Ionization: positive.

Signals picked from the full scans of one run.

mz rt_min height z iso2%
732.576 13.82 3.1e1 - -
223.988 13.83 3.8e1 - -
635.425 13.83 5.4e1 - -
621.276 13.83 4.7e1 - -
382.246 13.83 4.6e1 - -
582.416 13.83 3.2e1 - -
317.212 13.84 6.1e1 - -
497.306 13.84 5.1e1 - -
744.475 13.84 3.3e1 - -
647.401 13.84 3.3e1 - -
651.408 13.84 3.0e1 - -
397.183 13.85 5.1e1 - -
634.422 13.86 1.0e2 - -
139.988 13.86 6.4e1 - -
601.421 13.86 6.0e1 - -
817.484 13.86 4.6e1 - -
142.991 13.86 3.1e1 - -
383.258 13.87 9.0e1 - -
316.202 13.88 3.0e1 - -
704.292 13.88 3.0e1 - -
672.423 13.89 4.9e1 - -
619.424 13.89 3.7e1 - -
651.423 13.89 3.3e1 - -
575.403 13.89 7.3e1 - -
649.416 13.89 7.3e1 1 -
418.205 13.89 4.8e1 - -
755.477 13.89 4.7e1 - -
796.506 13.90 3.8e1 - -
833.431 13.90 3.5e1 - -
641.288 13.91 4.3e1 - -
397.682 13.91 3.3e1 - -
595.469 13.91 3.3e1 - -
497.309 13.92 4.6e1 - -
738.504 13.93 5.9e1 - -
703.305 13.93 5.9e1 - -
693.428 13.93 4.4e1 - -
393.272 13.94 4.0e1 - -
391.281 13.94 3.0e1 - -
671.288 13.94 1.3e2 1 -
657.289 13.94 8.7e1 - -
